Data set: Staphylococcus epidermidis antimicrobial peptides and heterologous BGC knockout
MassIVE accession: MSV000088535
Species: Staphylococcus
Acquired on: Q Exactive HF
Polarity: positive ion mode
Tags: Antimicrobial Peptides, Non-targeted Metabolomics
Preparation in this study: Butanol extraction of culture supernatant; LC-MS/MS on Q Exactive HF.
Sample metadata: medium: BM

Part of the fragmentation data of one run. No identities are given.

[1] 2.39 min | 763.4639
Big peaks (above 20% of base peak): 84.9602 301.1429 319.1535 329.1381 347.1492. Mid-size peaks (5-20%): 102.9703 283.1321 311.1281. Small peaks (below 5%): 265.1246 324.1596 329.1836 347.1026 352.1530 509.2976 624.7618.

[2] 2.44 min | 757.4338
Big peaks (above 20% of base peak): 341.1184 549.2763. Mid-size peaks (5-20%): 86.0969 154.1589 181.1700 323.1084 325.1233 503.2704 531.2646. Small peaks (below 5%): 61.0291 69.0453 209.1649 305.0981 307.1136 390.1865 408.1981 418.1807 475.2039.

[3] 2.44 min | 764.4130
Big peaks (above 20% of base peak): 329.1393 538.2445 556.2556. Mid-size peaks (5-20%): 84.9602 86.0970 184.9649 213.0324 217.0165 241.0273 242.0350 258.0298 297.0902 301.1445 330.1421 333.1100 347.1490 348.1516 465.1795 483.1880. Small peaks (below 5%): 255.0430 259.0374 315.1000 317.1166 319.1530 324.1018 482.1835 570.2745 579.2727.

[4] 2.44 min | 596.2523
Big peaks (above 20% of base peak): 130.0652 360.1082 370.0856 372.1008 388.0953 428.1629. Mid-size peaks (5-20%): 217.0005 217.9907 220.0060 241.0267 243.0441 326.9953 351.9911 359.1068 384.0631 568.2690 578.2361 596.2474. Small peaks (below 5%): 70.0658 86.0970 191.0790 236.0006 303.0771 354.0888 410.1533 411.1277 439.2015 467.1985.

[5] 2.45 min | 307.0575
Big peaks (above 20% of base peak): 307.0576. Mid-size peaks (5-20%): 86.0608 115.0866 123.1173 136.0619 152.0570 220.1456 302.1454 303.3131. Small peaks (below 5%): 59.0499 69.0706 70.0656 81.0708 149.0740.

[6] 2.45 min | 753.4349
Big peaks (above 20% of base peak): 301.1435 319.1533 337.1204 509.3012. Mid-size peaks (5-20%): 283.1338 319.1064 355.1303 491.2905 527.2680 545.2770. Small peaks (below 5%): 74.9314 265.1248 301.0842 301.1828 303.3248 319.1969 324.1607 337.1668 360.1365.

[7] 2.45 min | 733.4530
Big peaks (above 20% of base peak): 317.1381 335.1487 525.2993. Mid-size peaks (5-20%): 56.9654 299.1287 507.2905. Small peaks (below 5%): 86.0970 219.0949 281.1194 340.1551 479.3073 543.3112.

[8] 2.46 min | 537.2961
Big peaks (above 20% of base peak): 84.9602 283.1328 301.1432 319.1537 329.1382 347.1487. Mid-size peaks (5-20%): 102.9706 311.1278. Small peaks (below 5%): 120.9811 265.1212 301.0883 319.0975 343.1548 352.1546 509.3011.

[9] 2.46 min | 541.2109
Big peaks (above 20% of base peak): 317.0582. Mid-size peaks (5-20%): 86.0970 315.0422 333.0513 513.3220 523.2004. Small peaks (below 5%): 88.9532 157.0967 219.2365 299.0450 305.1355 329.0217 333.0898 333.1609 390.1225 495.2070 541.2092.

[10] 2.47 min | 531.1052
Big peaks (above 20% of base peak): 70.0660 86.0970 112.1125 154.1581 159.0912 181.1702 209.1646 217.1174 217.1441 227.0697 277.0465 303.3406 307.0145 322.2551 323.1204 388.1910 390.2034 402.2079 513.2687 529.2632.

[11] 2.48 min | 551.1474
Big peaks (above 20% of base peak): 312.9797 326.9945 330.9904 342.9898 356.9682 551.1447. Mid-size peaks (5-20%): 70.0658 86.0971 154.1590 181.1700 217.0891 227.1751 234.9697 252.9803 258.9689 286.9992 288.9775 298.9999 303.3246 314.9947 324.9788 328.9738 343.0727 360.9996 374.9790 533.1399. Small peaks (below 5%): 268.9889 284.9850.

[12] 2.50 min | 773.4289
Big peaks (above 20% of base peak): 86.0968 547.2601 565.2713. Mid-size peaks (5-20%): 154.1589 181.1697 239.0509 254.1497 341.1190 357.1144. Small peaks (below 5%): 64.9177 199.1806 251.0490 267.0443 305.0960 736.6445.

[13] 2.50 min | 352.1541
Big peaks (above 20% of base peak): 84.9602 301.1432 319.1539 329.1382 347.1486. Mid-size peaks (5-20%): 102.9706 283.1327 334.2111. Small peaks (below 5%): 120.9805 136.0621 216.0543 219.0813 265.1233 311.1259 352.1594.

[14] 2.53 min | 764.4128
Big peaks (above 20% of base peak): 538.2449 556.2554. Mid-size peaks (5-20%): 86.0968 237.0321 241.0269 242.0349 255.0422 258.0291 297.0892 315.0995 324.1002 333.1107 342.1113 465.1797 483.1906 579.2704. Small peaks (below 5%): 90.9481 156.9698 184.9643 189.0082 213.0314 299.0687 317.1156 329.1388 381.1216 382.1794 421.1160 570.2709.

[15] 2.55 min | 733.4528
Big peaks (above 20% of base peak): 317.1382 335.1486 525.2979. Mid-size peaks (5-20%): 56.9655 217.9616 299.1270 507.2881. Small peaks (below 5%): 281.1189 303.3276 340.1527 479.3063 509.3187 543.3085 548.3142.

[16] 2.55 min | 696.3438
Big peaks (above 20% of base peak): 374.1799 416.2266 696.3436. Mid-size peaks (5-20%): 651.3221. Small peaks (below 5%): 246.1205 275.1116 317.1581 444.2216.

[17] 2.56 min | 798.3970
Big peaks (above 20% of base peak): 538.2449 556.2555. Mid-size peaks (5-20%): 86.0970 156.9697 241.0272 242.0341 258.0301 297.0892 333.1135 342.1103 465.1805 483.1890 572.2286 579.2709 590.2386. Small peaks (below 5%): 70.0657 72.9376 82.0655 213.0315 213.1230 237.0323 255.0431 299.0688 299.1061 303.3308 315.1023 324.1005 556.1639.

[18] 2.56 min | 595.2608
Big peaks (above 20% of base peak): 359.1078 567.2664. Mid-size peaks (5-20%): 298.0914. Small peaks (below 5%): 86.0968 304.1029 317.1178 353.1182 369.0910 387.1012.

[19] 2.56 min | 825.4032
Big peaks (above 20% of base peak): 565.2505 583.2609. Mid-size peaks (5-20%): 91.0547 188.1432 215.1542 341.1209 357.0920 359.1080 375.1044 537.2546 617.2441. Small peaks (below 5%): 86.0969 120.0810 130.0656 154.1588 219.0732 219.0979 243.1499 267.0444 313.1021 325.1221 339.0826 358.1046 547.2352 582.2629 583.1041 589.0604.

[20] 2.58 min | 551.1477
Big peaks (above 20% of base peak): 234.9691 312.9794 326.9944 330.9891 342.9898 356.9690 551.1475. Mid-size peaks (5-20%): 216.8870 216.9132 252.9795 253.0497 258.9693 288.9800 299.0009 300.9790 303.3192 314.9955 324.9792 328.9735 361.0002 374.9804 533.1380 549.1322. Small peaks (below 5%): 70.0656 260.9837 284.9852 286.9997 343.0386.

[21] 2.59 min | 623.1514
Big peaks (above 20% of base peak): 307.0101 337.0185 353.0132 359.1072 362.9979 381.0083. Mid-size peaks (5-20%): 70.0657 218.0382 218.0639 255.0653 298.0942 303.3251 518.2175 595.1548 618.4879. Small peaks (below 5%): 102.0841.

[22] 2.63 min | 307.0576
Big peaks (above 20% of base peak): 218.7844 307.0574. Mid-size peaks (5-20%): 85.0650 122.9248 152.0562 193.1408 206.1535 234.1853 246.1837 303.3330.

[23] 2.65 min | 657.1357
Big peaks (above 20% of base peak): 219.0875 307.0099 337.0177 353.0136 362.9945 381.0094 393.0906. Mid-size peaks (5-20%): 86.0966 213.1461 247.0832 302.0368 303.3404 335.0056 375.0812 629.1342 639.7281.

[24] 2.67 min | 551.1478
Big peaks (above 20% of base peak): 234.9682 312.9785 326.9951 330.9901 342.9899 551.1489. Mid-size peaks (5-20%): 70.0658 252.9801 255.0659 258.9694 286.9998 288.9818 299.0010 311.0013 314.9940 324.9795 328.9744 356.9687 358.9878 361.0026 421.0099 533.1321. Small peaks (below 5%): 66.0198 143.9326 245.2812 261.8536.

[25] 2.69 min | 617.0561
Big peaks (above 20% of base peak): 307.0078 337.0189 353.0133 362.9982 381.0085. Mid-size peaks (5-20%): 335.0027. Small peaks (below 5%): 70.0659 303.3147 319.0083 352.0171 366.9930.

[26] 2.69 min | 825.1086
Big peaks (above 20% of base peak): 307.0077 353.0134 589.0612. Mid-size peaks (5-20%): 217.0356 335.0025 571.0501. Small peaks (below 5%): 217.0610 303.3294.

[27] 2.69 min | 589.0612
Big peaks (above 20% of base peak): 307.0082 353.0135 589.0605. Mid-size peaks (5-20%): 219.0818 335.0039 337.0184 362.9976 381.0089 561.1709 571.0458. Small peaks (below 5%): 143.1109 197.1651 199.0900 219.1053 255.0654 256.8536 303.3193 338.0557.

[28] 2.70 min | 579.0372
Big peaks (above 20% of base peak): 342.9900 360.9994 579.0370. Mid-size peaks (5-20%): 86.0970 255.0662 538.2407. Small peaks (below 5%): 161.0000 172.0996 242.9128 471.0337.

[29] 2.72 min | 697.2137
Big peaks (above 20% of base peak): 375.0821 393.0921. Mid-size peaks (5-20%): 219.0958 302.0368 342.9896 669.2152. Small peaks (below 5%): 80.9103 90.0631 130.0654 365.1061 392.0935 403.0786 662.4298 666.0799.

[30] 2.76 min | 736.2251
Big peaks (above 20% of base peak): 414.0927 432.1035. Mid-size peaks (5-20%): 130.0652 210.9829 218.0235 218.0490 285.0352 323.0376 337.0195 393.0926 396.0809 442.0902. Small peaks (below 5%): 303.3099 303.3441 322.0316 402.2972 540.3312 690.2170.

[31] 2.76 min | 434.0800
Big peaks (above 20% of base peak): 130.0652 406.0850. Mid-size peaks (5-20%): 276.0474 297.0203 314.0216 315.0299 388.0735. Small peaks (below 5%): 76.1039 176.0172 216.9815 277.0265 287.0345 303.3217 416.1931.

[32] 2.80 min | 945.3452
Big peaks (above 20% of base peak): 302.0374 375.0815 393.0923 669.2180. Mid-size peaks (5-20%): 217.0300 217.0569 332.0761 392.0962 945.3491. Small peaks (below 5%): 82.0168 91.0547 176.2153 191.0183 301.0329 303.3387 331.0864 336.0034 350.0858 374.0890 560.1534 651.2081 668.2081.

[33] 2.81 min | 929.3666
Big peaks (above 20% of base peak): 542.2133 929.3662. Mid-size peaks (5-20%): 319.1176 382.1510 503.1991 605.2389 827.3245. Small peaks (below 5%): 303.3140 303.3482 343.9930 351.8347 513.1772.

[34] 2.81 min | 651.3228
Big peaks (above 20% of base peak): 329.1588 371.2056 651.3231. Mid-size peaks (5-20%): 393.0923 606.3005. Small peaks (below 5%): 70.0658 275.1125 303.3366 343.1765 375.0840 399.2065 443.2518 507.1956 552.2215 582.7874.

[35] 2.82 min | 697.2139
Big peaks (above 20% of base peak): 302.0376 375.0828 393.0921. Mid-size peaks (5-20%): 421.0870 446.3852 602.3555 669.2126.

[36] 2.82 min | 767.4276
Big peaks (above 20% of base peak): 767.4299. Mid-size peaks (5-20%): 89.0604 219.0815 303.3259 307.3794 352.1613 404.1314 749.4139. Small peaks (below 5%): 265.1309 578.3305.

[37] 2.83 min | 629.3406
Big peaks (above 20% of base peak): 98.0968 278.1862 349.2230 393.0909. Mid-size peaks (5-20%): 72.0817 207.1124 208.1085 218.7980 375.0814 377.2177 601.2466. Small peaks (below 5%): 86.0971 179.2068 217.8540 219.1663 550.4883.

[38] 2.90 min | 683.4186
Big peaks (above 20% of base peak): 683.4219. Mid-size peaks (5-20%): 50.0148 70.0656 75.9341 86.0962 219.0698 219.0949 303.3402 317.3642 628.9385 674.4850.

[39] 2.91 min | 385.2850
Big peaks (above 20% of base peak): 125.0961 126.1278 130.0657 178.1597 196.1702 204.1742 232.2062 250.2172 367.2753 385.2834. Mid-size peaks (5-20%): 84.0812 91.0545 124.1119 132.0809 136.1118 138.1275 140.1069 144.0814 149.1197 162.1277 164.1433 174.1265 175.1361 188.0709 188.1430 194.1536 203.1660 368.2568.

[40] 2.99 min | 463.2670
Big peaks (above 20% of base peak): 303.3264 445.2739 463.2675. Mid-size peaks (5-20%): 221.9523 350.9988.

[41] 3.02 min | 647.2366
Big peaks (above 20% of base peak): 219.0758 647.2340. Mid-size peaks (5-20%): 126.1272 191.9128 191.9310 219.0992 263.2940 303.3393 354.4187 528.8164.

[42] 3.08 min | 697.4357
Big peaks (above 20% of base peak): 219.0811 697.4349. Mid-size peaks (5-20%): 52.9516 70.0656 86.0968 98.9032 306.8451 310.2552 369.1930 636.4064 671.7302.

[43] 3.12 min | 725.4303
Big peaks (above 20% of base peak): 216.9382 725.4304. Mid-size peaks (5-20%): 303.3164 563.3763. Small peaks (below 5%): 660.7864.

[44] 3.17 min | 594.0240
Big peaks (above 20% of base peak): 594.0247. Mid-size peaks (5-20%): 219.0837 342.9907 360.9977 439.2531. Small peaks (below 5%): 63.0353 66.0012 66.0047 120.0806 248.9837 303.3475 341.9822 452.8872.

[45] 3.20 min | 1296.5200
Big peaks (above 20% of base peak): 1296.5188. Mid-size peaks (5-20%): 453.1857 481.2183 750.2390 766.2660 794.2665 810.2953 939.4052 1029.3585 1252.4906. Small peaks (below 5%): 144.0529 204.0753 230.0900 308.0809 343.1751 437.1558 438.1758 479.2027 517.1613 561.1866 672.2479 721.2511 730.3260 765.2811 985.3343 1001.3597 1045.4078 1158.4756.

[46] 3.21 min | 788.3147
Big peaks (above 20% of base peak): 222.1239 248.1395 276.1348 431.2029. Mid-size peaks (5-20%): 169.0611 182.0924 184.0540 195.0764 208.1085 210.0872 212.0489 224.0496 250.1191 259.0869 274.1557 285.1017 311.1339 313.0967 330.1227 450.1553 504.1647. Small peaks (below 5%): 128.0345 149.0712 196.0531 207.1126 222.0989 457.2206 476.1732.

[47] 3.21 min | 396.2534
Big peaks (above 20% of base peak): 123.0443 232.2059 396.2587. Mid-size peaks (5-20%): 119.0494 147.0441 165.0548. Small peaks (below 5%): 95.0497 378.2615.

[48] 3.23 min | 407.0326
Big peaks (above 20% of base peak): 342.9897 361.0002 366.0052. Mid-size peaks (5-20%): 217.1342 324.9777. Small peaks (below 5%): 217.1603 303.3353 343.0379 350.9984 352.9726 357.0081.

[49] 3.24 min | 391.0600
Big peaks (above 20% of base peak): 345.0282 363.0376. Mid-size peaks (5-20%): 243.1570 309.0072 327.0178 349.0911. Small peaks (below 5%): 103.0544 179.9189 198.1850 242.1541 303.3262 350.0037 368.0421.

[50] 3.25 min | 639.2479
Big peaks (above 20% of base peak): 269.1062 333.1735 351.1841 369.1951 387.2050. Mid-size peaks (5-20%): 229.0752 247.0851 314.2086. Small peaks (below 5%): 50.9920 101.0023 251.0955 287.1159 303.3390 348.1953 369.1425 410.2209 465.5098.

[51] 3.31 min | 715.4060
Big peaks (above 20% of base peak): 245.0472 267.0676 285.0782 349.1464 367.1565. Mid-size peaks (5-20%): 229.0516 257.0820 385.1657. Small peaks (below 5%): 201.0361 213.1367 219.0698 219.0939 227.0372 237.0559 241.0522 243.0326 249.0553 259.0603 263.0594 265.0531 267.0341 273.0411 275.0572 303.3228 308.0944.
